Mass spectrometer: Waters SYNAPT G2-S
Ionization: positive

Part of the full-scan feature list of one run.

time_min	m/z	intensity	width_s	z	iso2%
1.33	191.932	4.8e2	32	-	-
1.33	145.966	4.6e2	24	-	-
1.38	150.914	7.6e2	60	-	-
1.38	301.141	5.7e2	44	-	-
1.38	235.944	3.3e2	17	-	-
1.38	197.910	2.8e2	20	-	-
1.46	197.961	8.1e2	32	-	-
1.46	253.953	6.3e2	25	-	-
1.46	263.902	3.0e2	28	-	-
1.46	190.075	2.8e2	32	-	-
1.52	120.019	1.8e3	12	-	-
1.52	368.005	1.7e3	17	-	-
1.52	154.050	1.5e3	12	-	-
1.52	235.014	1.5e3	20	-	-
1.52	263.990	1.4e3	17	-	-
1.52	411.080	1.2e3	12	-	-
1.52	192.980	9.6e2	12	-	-
1.52	135.031	8.7e2	25	-	-
1.52	325.008	8.4e2	15	-	-
1.52	181.010	7.8e2	17	-	-
1.52	265.022	7.3e2	37	-	-
1.52	329.025	7.2e2	20	-	-
1.52	193.974	6.7e2	20	-	-
1.52	306.081	5.6e2	12	-	-
1.52	137.282	3.8e2	15	-	-
1.52	127.040	2.4e2	32	-	-
1.58	267.988	1.1e3	20	-	-
1.58	252.987	4.7e2	15	-	-
1.58	205.002	4.6e2	53	-	-
1.58	101.964	4.3e2	137	-	-
1.58	173.930	3.8e2	45	-	-
1.58	133.912	3.4e2	44	-	-
1.58	143.959	3.4e2	36	-	-
1.58	255.877	2.9e2	28	-	-
1.66	209.928	1.8e3	52	1	-
1.66	179.917	9.7e2	65	-	-
1.66	241.884	5.7e2	23	-	-
1.66	156.962	5.1e2	23	-	-
1.66	171.064	4.6e2	28	-	-
1.66	160.964	2.4e2	23	-	-
1.72	181.933	1.8e3	282	-	-
1.72	149.022	9.4e2	16	-	-
1.72	143.002	9.0e2	37	-	-
1.72	209.942	6.2e2	37	-	-
1.72	192.930	4.5e2	85	-	-
1.72	124.992	4.1e2	36	-	-
1.72	152.922	2.9e2	28	-	-
1.80	194.117	1.7e3	57	-	-
1.80	307.860	4.3e2	32	-	-
1.80	287.918	3.6e2	37	-	-
1.85	309.936	1.4e3	32	-	-
1.85	267.133	1.2e3	20	-	-
1.85	310.176	1.2e3	25	-	-
1.85	172.976	7.0e2	16	-	-
1.85	144.993	4.7e2	24	-	-
1.85	185.928	3.3e2	48	-	-
1.85	247.893	2.9e2	32	-	-
1.99	189.124	5.9e2	32	-	-
1.99	286.176	5.6e2	25	-	-
1.99	110.977	4.7e2	15	-	-
2.05	202.108	1.6e3	15	-	-
2.05	330.201	1.5e3	15	-	-
2.05	326.206	1.3e3	15	-	-
2.05	213.123	7.7e2	24	-	-
2.05	211.144	5.9e2	29	-	-
2.05	201.124	3.0e2	29	-	-
2.05	234.941	3.0e2	37	-	-
2.13	205.097	1.8e3	12	-	-
2.13	130.065	1.7e3	28	-	-
2.13	187.095	1.6e3	20	-	-
2.13	259.115	1.3e3	29	-	-
2.13	215.089	1.2e3	17	-	-
2.13	201.074	9.1e2	32	-	-
2.13	270.908	7.7e2	73	-	-
2.13	116.977	6.8e2	17	-	-
2.13	155.082	6.7e2	24	-	-
2.13	211.094	6.1e2	25	-	-
2.13	147.077	4.3e2	33	-	-
2.13	137.059	3.9e2	49	-	-
2.13	181.986	2.8e2	32	-	-
2.19	359.131	1.4e3	13	-	-
2.19	136.076	1.1e3	32	-	-
2.19	225.109	9.2e2	20	-	-
2.19	239.149	8.0e2	13	-	-
2.19	223.487	7.8e2	13	-	-
2.19	179.048	6.1e2	20	-	-
2.27	114.091	1.2e3	24	-	-
2.27	360.194	8.2e2	29	-	-
2.27	229.105	7.4e2	20	-	-
2.27	123.118	3.3e2	40	-	-
2.33	182.079	1.1e3	15	-	-
2.33	229.142	9.4e2	25	-	-
2.33	217.859	3.5e2	37	-	-
2.41	213.109	1.8e3	17	-	-
2.41	497.255	1.7e3	15	-	-
2.41	223.094	8.1e2	24	-	-
2.41	165.048	3.9e2	44	-	-
2.47	541.280	1.3e3	20	-	-
2.47	347.169	1.1e3	25	-	-
2.47	414.268	8.9e2	102	-	-
2.47	191.932	6.6e2	25	-	-
2.47	144.982	3.8e2	113	-	-
2.47	100.932	3.1e2	72	-	-
2.53	653.832	5.9e2	32	-	-
2.53	110.009	3.5e2	229	-	-
2.61	158.097	8.1e2	37	-	-
2.61	190.124	4.4e2	35	-	-
2.61	140.961	4.3e2	141	-	-
2.61	138.973	4.1e2	65	-	-
2.66	267.132	1.7e3	20	-	-
2.66	342.238	1.5e3	17	-	-
2.66	243.885	5.1e2	158	-	-
2.66	159.957	5.0e2	158	-	-
2.66	383.216	4.8e2	20	-	-
2.66	287.917	4.7e2	24	-	-
2.66	246.894	4.3e2	133	-	-
2.66	135.970	3.1e2	28	-	-
2.66	204.139	3.0e2	33	-	-
2.66	235.170	2.4e2	20	-	-
2.74	251.901	4.9e2	40	-	-
2.74	141.072	4.7e2	45	-	-
2.74	242.890	3.6e2	37	-	-
2.74	145.955	2.7e2	53	-	-
2.80	211.145	4.0e2	20	-	-
2.80	282.222	4.0e2	166	-	-
2.80	784.394	3.7e2	48	-	-
2.80	221.163	3.1e2	28	-	-
2.80	240.883	2.6e2	37	-	-
2.88	435.220	1.6e3	15	-	-
2.88	114.965	9.4e2	65	-	-
2.88	103.956	6.2e2	100	-	-
2.88	629.331	5.9e2	20	-	-
2.88	650.822	5.5e2	37	-	-
2.88	239.958	4.9e2	40	-	-
2.94	137.964	8.0e2	234	-	-
2.94	650.664	6.2e2	45	-	-
2.94	109.969	4.1e2	161	-	-
2.94	192.927	3.7e2	32	-	-
2.94	310.936	3.3e2	100	-	-
3.00	102.013	1.3e3	241	-	-
3.00	439.291	6.1e2	15	-	-
3.00	201.073	4.1e2	85	-	-
3.00	114.962	3.8e2	25	-	-
3.00	210.938	3.5e2	45	-	-
3.00	189.937	3.3e2	50	-	-
3.00	243.898	3.2e2	93	-	-
3.00	273.858	2.7e2	45	-	-
3.08	348.175	1.0e3	20	-	-
3.08	207.099	7.9e2	20	-	-
3.08	130.064	3.3e2	20	-	-
3.14	219.930	5.4e2	45	-	-
3.14	261.109	4.0e2	93	-	-
3.14	119.087	3.3e2	88	-	-
3.14	145.930	3.2e2	57	-	-
3.14	159.117	2.8e2	48	-	-
3.14	280.984	1.9e2	28	-	-
3.22	393.209	7.7e2	20	-	-
3.22	370.191	4.6e2	32	-	-
3.22	181.986	3.6e2	72	-	-
3.27	221.075	1.4e3	17	-	-
3.27	250.954	4.9e2	63	-	-
3.27	193.931	4.7e2	85	-	-
3.27	127.979	3.2e2	57	-	-
3.35	370.185	7.8e2	28	-	-
3.35	347.202	6.1e2	17	-	-
3.35	135.044	3.5e2	45	-	-
3.35	116.963	3.4e2	40	-	-
3.35	267.900	2.5e2	53	-	-
3.35	221.115	2.3e2	23	-	-
3.41	523.269	1.2e3	25	-	-
3.41	271.150	1.1e3	17	-	-
3.41	210.114	8.6e2	25	-	-
3.41	144.078	7.4e2	45	-	-
3.41	376.219	7.2e2	25	-	-
3.41	130.008	6.0e2	45	-	-
3.41	193.084	3.0e2	28	-	-
3.41	216.939	2.6e2	40	-	-
3.41	650.986	2.3e2	48	-	-
3.47	263.129	1.4e3	15	-	-
3.47	131.951	8.6e2	214	-	-
3.47	191.933	7.4e2	36	-	-
3.47	567.290	6.0e2	25	-	-
3.47	780.597	5.6e2	68	-	-
3.47	209.936	5.3e2	43	-	-
3.47	144.982	4.6e2	25	-	-
3.47	195.930	2.7e2	93	-	-
3.47	331.881	2.7e2	40	-	-
3.47	363.864	1.9e2	36	-	-
3.55	110.976	1.1e3	25	-	-
3.55	301.073	9.0e2	32	-	-
3.55	671.342	6.8e2	17	-	-
3.55	199.941	6.7e2	36	-	-
3.55	133.066	4.1e2	32	-	-
3.55	207.097	3.6e2	48	-	-
3.55	209.115	3.4e2	33	-	-
3.55	143.997	2.3e2	56	-	-
3.61	192.948	1.8e3	298	-	-
3.61	780.785	6.9e2	28	-	-
3.61	158.097	4.4e2	68	-	-
3.61	197.908	4.2e2	73	-	-
